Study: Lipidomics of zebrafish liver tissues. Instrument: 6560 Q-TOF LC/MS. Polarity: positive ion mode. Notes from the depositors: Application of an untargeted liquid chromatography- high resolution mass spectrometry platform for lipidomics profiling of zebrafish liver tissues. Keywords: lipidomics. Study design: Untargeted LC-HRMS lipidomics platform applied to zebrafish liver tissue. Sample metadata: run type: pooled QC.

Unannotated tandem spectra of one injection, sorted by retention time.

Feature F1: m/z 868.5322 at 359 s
[86.0986, 5]|[184.0759, 22]|[605.3982, 6]|[809.4413, 4]|[810.5570, 7]|
[868.5251, 100]

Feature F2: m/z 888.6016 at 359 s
[60.0820, 6]|[124.9989, 7]|[184.0739, 87]|[186.1395, 7]|[269.2306, 10]|
[270.2294, 9]|[341.3056, 17]|[342.3065, 17]|[361.2641, 5]|[530.2561, 4]|
[565.3052, 5]|[611.5501, 8]|[627.5355, 20]|[628.5377, 63]|[629.5519, 53]|
[806.4659, 5]|[830.5710, 100]|[831.5714, 27]

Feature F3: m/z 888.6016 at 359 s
[184.0731, 11]|[341.3041, 13]|[627.5372, 12]|[628.5395, 43]|[629.5521, 35]|
[830.5682, 100]|[831.5713, 14]

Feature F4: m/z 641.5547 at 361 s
[109.0992, 7]|[123.1175, 12]|[133.0997, 12]|[341.3021, 8]|[342.3345, 5]|
[355.3258, 5]|[356.3158, 7]|[641.5476, 100]

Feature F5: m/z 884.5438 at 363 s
[146.9803, 5]|[184.0729, 21]|[186.0825, 17]|[620.4760, 8]|[743.4603, 15]|
[744.4634, 6]|[760.0179, 4]|[802.5339, 100]|[803.5429, 14]

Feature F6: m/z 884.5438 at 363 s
[184.0737, 4]|[619.4678, 4]|[744.4688, 12]|[802.5353, 79]|[803.5399, 19]|
[884.5349, 100]

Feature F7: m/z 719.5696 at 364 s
[184.0732, 100]|[185.0756, 19]|[223.1507, 6]|[282.2766, 4]|[719.5688, 77]

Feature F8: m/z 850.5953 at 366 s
[91.0563, 7]|[104.1087, 13]|[184.0735, 8]|[500.3175, 10]|[665.5508, 18]|
[666.5504, 5]|[792.5408, 12]|[832.5895, 4]|[850.5957, 100]

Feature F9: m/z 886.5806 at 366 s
[76.0770, 6]|[184.0749, 100]|[283.0214, 13]|[605.5707, 6]|[621.4898, 23]|
[679.5677, 5]|[804.5471, 99]|[805.5524, 9]

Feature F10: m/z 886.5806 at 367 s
[104.1079, 3]|[183.1015, 4]|[184.0749, 32]|[620.4651, 3]|[626.5257, 6]|
[627.5374, 12]|[744.5616, 5]|[804.5494, 53]|[806.1804, 4]|[828.5604, 5]|
[876.7817, 4]|[886.5826, 100]

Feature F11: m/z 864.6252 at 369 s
[67.0550, 4]|[125.0000, 4]|[184.0742, 34]|[185.0782, 9]|[679.5651, 5]|
[680.5656, 6]|[723.5330, 25]|[806.5694, 100]|[807.5712, 14]

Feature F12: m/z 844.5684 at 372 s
[184.0739, 100]|[185.0760, 42]|[682.6281, 52]

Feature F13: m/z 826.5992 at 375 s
[184.0732, 30]|[826.5972, 100]

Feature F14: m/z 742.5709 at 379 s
[146.9826, 4]|[184.0735, 100]|[185.0773, 11]|[600.5087, 9]|[601.5093, 30]

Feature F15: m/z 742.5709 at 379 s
[86.0972, 15]|[184.0720, 100]|[185.0792, 9]|[313.9508, 4]|[537.4901, 8]|
[599.5074, 17]|[600.5162, 7]|[601.5148, 48]|[602.5345, 10]

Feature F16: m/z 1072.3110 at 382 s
[147.0657, 10]|[221.0904, 9]|[281.0490, 17]|[341.0201, 12]|[355.0698, 63]|
[356.0730, 27]|[369.1249, 8]|[371.1004, 100]|[372.0944, 12]|[415.0417, 6]|
[429.0870, 37]|[430.0847, 10]|[445.1210, 79]|[446.1235, 18]|[503.1066, 35]|
[520.1349, 7]|[577.1298, 8]|[1072.3109, 8]

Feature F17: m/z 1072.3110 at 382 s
[221.0863, 14]|[264.2717, 18]|[281.0492, 40]|[297.0790, 6]|[355.0696, 100]|
[371.1017, 51]|[429.0860, 38]|[445.1176, 60]|[503.1146, 15]|[519.1370, 8]|
[578.1281, 10]|[593.1552, 5]|[799.1791, 11]|[852.4520, 12]|[1037.2677, 16]|
[1038.2706, 31]|[1072.3015, 64]

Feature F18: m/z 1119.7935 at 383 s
[252.2663, 15]|[274.0905, 11]|[292.1043, 8]|[630.6194, 38]|[631.6146, 6]|
[648.6285, 100]|[649.6354, 30]|[810.6824, 41]|[811.6859, 26]|[1101.7786, 31]|
[1102.7568, 21]

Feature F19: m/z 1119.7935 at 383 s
[264.2674, 18]|[274.0876, 20]|[309.1870, 7]|[454.1559, 10]|[648.6278, 100]|
[649.6362, 14]|[666.6416, 24]|[810.6806, 22]|[811.6866, 6]|[1101.7738, 27]|
[1102.7830, 8]|[1119.7914, 23]

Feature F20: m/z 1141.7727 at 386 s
[850.6688, 6]|[851.6660, 10]|[1141.7662, 100]

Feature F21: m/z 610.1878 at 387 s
[73.0469, 6]|[147.0635, 6]|[221.0827, 18]|[266.9990, 27]|[281.0507, 26]|
[326.9677, 5]|[341.0189, 7]|[355.0702, 100]|[356.0680, 29]|[371.0990, 9]|
[400.9859, 8]|[415.0352, 4]|[416.0351, 6]

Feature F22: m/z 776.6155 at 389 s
[184.0738, 23]|[388.2897, 11]|[425.7216, 10]|[635.5452, 4]|[776.6157, 100]

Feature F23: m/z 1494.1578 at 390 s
[184.0731, 100]|[734.5711, 38]|[748.5856, 4]|[760.5843, 35]

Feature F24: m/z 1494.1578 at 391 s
[104.1093, 18]|[184.0732, 100]|[380.3971, 5]|[734.5689, 21]|[735.5730, 6]|
[760.5856, 35]

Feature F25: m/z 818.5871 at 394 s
[67.0557, 6]|[98.9860, 5]|[137.0952, 5]|[184.0737, 82]|[228.1818, 7]|
[251.1824, 6]|[508.3419, 7]|[677.5507, 100]|[678.5543, 28]|[760.5859, 74]

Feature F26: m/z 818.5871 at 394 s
[184.0739, 18]|[392.1496, 8]|[677.5510, 100]|[678.5547, 27]|[760.5861, 83]|
[761.5896, 15]|[818.5808, 68]

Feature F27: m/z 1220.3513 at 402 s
[221.0834, 12]|[223.0629, 5]|[281.0495, 29]|[282.0472, 4]|[295.1054, 5]|
[341.0185, 16]|[355.0706, 88]|[356.0732, 5]|[371.1006, 100]|[372.1007, 8]|
[415.0357, 5]|[429.0888, 82]|[430.0926, 7]|[445.1203, 52]|[503.1078, 24]|
[519.1411, 9]|[577.1242, 4]|[1185.3022, 7]

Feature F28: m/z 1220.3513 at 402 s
[149.0435, 9]|[221.0832, 11]|[266.9996, 8]|[281.0517, 21]|[295.1014, 9]|
[341.0170, 11]|[355.0699, 61]|[371.1010, 100]|[372.0977, 7]|[429.0890, 74]|
[429.8682, 5]|[430.0917, 8]|[445.1204, 47]|[446.1197, 6]|[503.1070, 41]|
[519.1411, 13]|[577.1192, 6]|[651.1411, 5]|[667.1771, 4]|[1169.2646, 5]|
[1185.2992, 17]|[1186.3094, 12]

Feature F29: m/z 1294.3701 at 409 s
[73.0456, 12]|[147.0654, 7]|[149.0417, 5]|[221.0833, 39]|[266.9956, 6]|
[281.0482, 34]|[295.1020, 7]|[297.0832, 18]|[341.0147, 26]|[355.0668, 73]|
[369.1185, 9]|[371.0996, 100]|[372.0988, 9]|[400.9799, 4]|[415.0381, 6]|
[429.0883, 77]|[430.0846, 7]|[445.1176, 68]|[446.1176, 9]|[447.0934, 4]|
[503.1066, 36]|[519.1400, 10]

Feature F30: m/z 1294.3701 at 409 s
[73.0437, 5]|[147.0637, 5]|[221.0789, 5]|[223.0588, 10]|[266.9990, 14]|
[281.0487, 64]|[341.0181, 12]|[355.0681, 71]|[356.0704, 7]|[371.1021, 74]|
[429.0852, 100]|[430.0869, 9]|[443.1389, 5]|[445.1173, 58]|[503.1075, 30]|
[504.1028, 6]|[519.1356, 13]|[577.1179, 9]|[651.1378, 9]|[725.1571, 5]|
[889.2285, 8]|[1111.2689, 5]

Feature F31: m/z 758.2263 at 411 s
[73.0466, 10]|[147.0661, 12]|[184.0732, 16]|[191.1063, 5]|[207.0332, 5]|
[221.0847, 21]|[281.0519, 100]|[282.0560, 7]|[341.0188, 20]|[355.0699, 30]|
[356.0710, 7]|[415.0347, 15]|[416.0344, 4]|[429.0901, 35]|[430.0899, 5]|
[503.1067, 37]|[504.1143, 8]|[758.2219, 11]

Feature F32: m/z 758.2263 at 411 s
[147.0661, 7]|[184.0731, 19]|[207.0273, 2]|[221.0851, 7]|[281.0521, 30]|
[295.1003, 3]|[355.0696, 9]|[356.0666, 2]|[429.0886, 12]|[430.0862, 3]|
[503.1085, 33]|[504.1100, 5]|[561.5744, 2]|[725.1498, 1]|[758.2231, 100]

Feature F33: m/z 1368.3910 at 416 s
[73.0486, 8]|[221.0862, 19]|[223.0631, 11]|[281.0517, 48]|[295.1064, 12]|
[297.0811, 5]|[341.0175, 14]|[355.0711, 100]|[356.0753, 6]|[369.1245, 10]|
[371.1024, 67]|[372.1019, 7]|[415.0400, 7]|[429.0896, 86]|[430.0883, 6]|
[445.1228, 55]|[446.1182, 6]|[503.1086, 37]|[519.1351, 9]|[651.1418, 5]

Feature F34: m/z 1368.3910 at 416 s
[183.1040, 7]|[221.0857, 7]|[223.0624, 12]|[281.0529, 35]|[295.1034, 5]|
[297.0839, 11]|[341.0194, 15]|[355.0702, 76]|[356.0724, 13]|[371.1033, 73]|
[372.1001, 13]|[429.0896, 100]|[430.0869, 5]|[445.1235, 51]|[503.1093, 38]|
[519.1399, 12]|[577.1287, 7]|[1020.7897, 4]|[1096.2697, 6]

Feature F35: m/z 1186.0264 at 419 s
[591.4956, 30]|[617.5112, 100]|[618.5141, 15]

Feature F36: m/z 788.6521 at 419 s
[184.0723, 100]|[185.0765, 10]

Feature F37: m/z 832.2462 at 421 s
[147.0646, 8]|[184.0734, 23]|[207.0322, 6]|[221.0836, 29]|[222.0872, 4]|
[281.0520, 24]|[341.0198, 5]|[355.0695, 100]|[356.0733, 12]|[369.1247, 7]|
[415.0333, 8]|[429.0872, 10]|[503.1089, 9]|[652.6228, 13]|[670.6373, 10]|
[832.2414, 9]

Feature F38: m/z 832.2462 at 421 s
[73.0482, 5]|[147.0654, 4]|[178.0756, 4]|[184.0713, 11]|[207.0311, 3]|
[221.0843, 12]|[281.0508, 15]|[341.0200, 4]|[355.0693, 63]|[429.0866, 10]|
[503.1071, 10]|[577.1224, 4]|[670.6359, 22]|[832.2404, 100]

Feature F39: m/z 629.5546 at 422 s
[228.2263, 15]|[255.1970, 6]|[264.2666, 12]|[327.2567, 9]|[329.2969, 5]|
[341.2975, 22]|[342.3078, 8]|[356.2892, 4]|[384.3157, 4]|[411.3456, 20]|
[412.3489, 6]|[468.4096, 7]|[497.4460, 8]|[574.5312, 5]|[594.5481, 16]|
[611.5297, 5]|[629.5491, 100]

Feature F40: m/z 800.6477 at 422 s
[184.0741, 48]|[185.0707, 2]|[195.1007, 2]|[264.2695, 5]|[602.5866, 8]|
[620.6034, 5]|[659.5948, 13]|[800.6363, 100]

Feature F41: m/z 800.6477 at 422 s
[86.0960, 1]|[117.0911, 3]|[184.0745, 11]|[195.0991, 2]|[207.0605, 1]|
[264.2676, 2]|[401.2184, 1]|[517.3726, 1]|[620.5978, 4]|[621.6029, 2]|
[659.6000, 8]|[660.5950, 1]|[782.6480, 7]|[783.6590, 1]|[800.6387, 100]

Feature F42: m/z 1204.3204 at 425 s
[183.1014, 7]|[266.9988, 13]|[281.0500, 17]|[341.0180, 14]|[355.0700, 77]|
[371.1016, 100]|[372.1003, 13]|[429.0907, 57]|[445.1215, 54]|[503.1028, 9]

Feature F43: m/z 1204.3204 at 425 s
[223.0615, 7]|[281.0517, 21]|[341.0173, 6]|[355.0681, 12]|[371.1014, 100]|
[372.1021, 6]|[415.0401, 4]|[429.0905, 19]|[430.0901, 9]|[445.1195, 51]|
[503.1069, 6]|[519.1391, 7]

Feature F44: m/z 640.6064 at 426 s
[285.2428, 8]|[313.2739, 54]|[339.2888, 21]|[341.3039, 20]|[367.3196, 58]|
[368.3254, 8]|[395.3502, 5]|[605.5513, 100]|[606.5555, 18]

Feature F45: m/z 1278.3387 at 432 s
[73.0486, 6]|[223.0616, 9]|[281.0525, 23]|[282.0519, 6]|[341.0185, 14]|
[355.0712, 61]|[356.0720, 11]|[371.1020, 100]|[415.0383, 7]|[429.0888, 29]|
[445.1195, 56]|[446.1226, 19]|[503.1051, 7]|[519.1396, 10]|[655.1212, 4]

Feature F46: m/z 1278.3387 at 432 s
[73.0483, 6]|[74.0444, 9]|[267.0020, 8]|[281.0544, 27]|[297.0793, 6]|
[341.0224, 11]|[355.0711, 42]|[356.0672, 8]|[371.1004, 100]|[372.1007, 23]|
[429.0887, 31]|[430.0897, 7]|[445.1205, 90]|[503.1100, 10]|[519.1380, 15]|
[520.1431, 6]|[983.0518, 4]

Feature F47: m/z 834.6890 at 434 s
[105.0711, 4]|[111.0784, 4]|[173.0762, 3]|[184.0728, 31]|[184.9868, 4]|
[263.2354, 3]|[313.2740, 6]|[475.3819, 5]|[515.4049, 5]|[521.4534, 5]|
[523.4744, 4]|[535.4332, 4]|[548.4753, 3]|[549.4830, 7]|[561.4489, 4]|
[563.4667, 6]|[569.4561, 10]|[575.5045, 4]|[600.5081, 4]|[601.5151, 3]|
[799.6707, 4]|[834.6774, 100]

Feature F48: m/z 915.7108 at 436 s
[133.0999, 3]|[189.1607, 3]|[215.1832, 2]|[229.1229, 2]|[244.2154, 2]|
[293.2055, 4]|[304.2292, 2]|[341.2105, 2]|[550.5005, 2]|[562.4999, 2]|
[600.5074, 3]|[603.5282, 2]|[616.5151, 2]|[617.5089, 2]|[620.5099, 2]|
[639.0814, 3]|[641.5073, 2]|[879.7249, 2]|[880.7441, 10]|[881.7562, 2]|
[898.7503, 2]|[915.7045, 100]

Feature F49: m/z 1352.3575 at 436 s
[147.0666, 11]|[207.0341, 7]|[223.0619, 14]|[266.9993, 5]|[281.0509, 17]|
[282.0561, 10]|[341.0171, 10]|[355.0706, 62]|[360.6862, 4]|[371.1019, 100]|
[372.1045, 7]|[429.0890, 44]|[430.0826, 5]|[437.8024, 5]|[445.1217, 84]|
[503.1094, 32]|[504.1001, 5]|[519.1324, 10]|[593.1626, 5]|[815.2580, 6]

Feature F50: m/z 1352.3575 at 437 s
[73.0482, 6]|[248.9880, 6]|[281.0504, 18]|[297.0810, 8]|[341.0170, 17]|
[355.0318, 7]|[355.0701, 75]|[371.1024, 76]|[371.1615, 6]|[372.0998, 25]|
[429.0892, 60]|[430.0902, 10]|[445.1216, 100]|[445.2741, 4]|[446.1174, 11]|
[503.1069, 17]|[504.1049, 5]|[519.1400, 21]|[577.1221, 8]|[716.6522, 4]

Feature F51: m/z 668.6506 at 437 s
[81.0684, 4]|[83.0833, 7]|[95.0835, 7]|[97.0998, 13]|[313.2733, 100]|
[314.2764, 9]|[341.3059, 9]|[355.0709, 4]|[367.3196, 17]|[395.3528, 56]|
[396.3568, 5]|[633.5825, 68]|[634.5854, 28]|[650.6447, 14]|[668.6496, 5]

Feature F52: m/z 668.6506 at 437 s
[285.2412, 6]|[313.2732, 100]|[314.2756, 8]|[341.3028, 10]|[367.3192, 18]|
[395.3502, 66]|[396.3519, 5]|[633.5819, 91]|[634.5851, 23]|[650.6443, 6]|
[668.6560, 18]

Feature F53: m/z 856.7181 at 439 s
[83.0847, 7]|[149.1310, 6]|[161.1360, 4]|[184.0730, 15]|[371.2597, 9]|
[397.3829, 100]|[398.3853, 18]|[407.2818, 7]|[587.5012, 5]|[658.6462, 6]|
[676.6600, 19]|[677.6605, 8]|[838.7162, 17]|[839.7075, 8]|[840.6607, 6]

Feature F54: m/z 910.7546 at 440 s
[97.0660, 28]|[121.1003, 14]|[209.1294, 17]|[235.2046, 11]|[254.2204, 15]|
[265.2511, 14]|[283.2017, 13]|[285.2289, 12]|[313.2700, 35]|[549.4901, 59]|
[573.4897, 18]|[575.5026, 100]|[577.5174, 14]|[591.4936, 11]|[598.4964, 11]|
[599.4999, 20]|[601.5242, 18]|[613.4794, 33]|[637.4829, 42]|[639.4999, 11]|
[851.7011, 14]|[852.7001, 20]

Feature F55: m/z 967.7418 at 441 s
[96.0875, 4]|[131.0880, 2]|[134.1088, 4]|[150.1399, 1]|[175.1360, 3]|
[283.0468, 7]|[328.2263, 1]|[340.2622, 1]|[552.7711, 1]|[553.7694, 7]|
[599.3568, 7]|[603.5344, 6]|[640.5041, 3]|[643.5249, 1]|[668.5413, 1]|
[685.4663, 2]|[686.4860, 1]|[693.5270, 3]|[711.5066, 1]|[846.1220, 1]|
[894.7297, 1]|[967.7401, 100]

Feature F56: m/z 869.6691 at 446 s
[95.0863, 3]|[151.1108, 1]|[161.1304, 4]|[184.0726, 18]|[271.1692, 2]|
[289.2071, 3]|[296.2934, 1]|[304.2993, 2]|[319.2213, 2]|[320.2278, 1]|
[569.4411, 1]|[571.4784, 1]|[572.4744, 1]|[578.5120, 2]|[585.4719, 1]|
[587.4674, 2]|[597.5010, 1]|[613.4738, 2]|[811.5927, 1]|[834.7640, 1]|
[852.6913, 1]|[869.6611, 100]

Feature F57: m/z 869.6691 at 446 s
[111.1157, 2]|[184.0734, 15]|[325.2166, 1]|[411.3057, 1]|[545.4502, 3]|
[613.4800, 3]|[621.4709, 1]|[672.6634, 1]|[778.2870, 1]|[851.7537, 1]|
[852.7296, 2]|[869.6642, 100]

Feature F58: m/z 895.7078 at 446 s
[76.0757, 27]|[100.1135, 43]|[117.0714, 36]|[161.1291, 45]|[183.1208, 49]|
[203.0990, 22]|[268.2133, 23]|[288.1971, 44]|[359.2538, 21]|[496.4435, 32]|
[577.5090, 18]|[578.5131, 54]|[579.5244, 19]|[593.4568, 64]|[596.4487, 25]|
[596.4808, 42]|[601.5025, 33]|[613.4788, 36]|[615.4335, 36]|[617.4509, 100]|
[629.5583, 19]|[837.6732, 34]

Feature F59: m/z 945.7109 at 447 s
[119.0840, 99]|[165.1301, 44]|[186.1352, 20]|[341.0115, 43]|[429.0796, 34]|
[511.2163, 32]|[603.5345, 84]|[621.4831, 44]|[626.4852, 31]|[630.5632, 42]|
[642.5204, 32]|[643.4736, 100]|[644.4678, 55]|[667.4984, 26]|[667.6518, 56]|
[689.5627, 46]|[691.4700, 42]|[765.0514, 30]|[773.6295, 27]|[863.6729, 43]|
[911.7860, 25]|[929.7173, 60]

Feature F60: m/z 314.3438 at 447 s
[62.0595, 15]|[314.3424, 100]

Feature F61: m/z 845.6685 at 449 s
[83.0872, 3]|[123.1162, 5]|[184.0733, 32]|[185.0786, 10]|[186.0785, 1]|
[414.8441, 1]|[547.4718, 2]|[567.4351, 6]|[569.4614, 2]|[705.5848, 2]|
[827.7300, 3]|[845.6636, 100]

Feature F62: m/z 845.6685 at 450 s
[184.0745, 6]|[185.0770, 1]|[269.2293, 1]|[275.2412, 1]|[351.2493, 1]|
[383.3607, 2]|[521.4568, 1]|[543.4377, 2]|[545.4588, 2]|[551.5048, 1]|
[589.4807, 2]|[590.4965, 1]|[704.6708, 2]|[845.6631, 100]

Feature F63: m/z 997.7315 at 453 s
[63.9286, 5]|[67.0558, 2]|[100.1111, 7]|[121.0505, 6]|[199.1464, 1]|
[298.3458, 5]|[299.3483, 1]|[503.1138, 3]|[650.5212, 12]|[651.5214, 3]|
[652.5279, 4]|[668.4527, 4]|[669.4772, 4]|[699.5230, 2]|[701.6055, 2]|
[717.4824, 5]|[812.6594, 2]|[883.7195, 2]|[911.7663, 2]|[997.7280, 100]
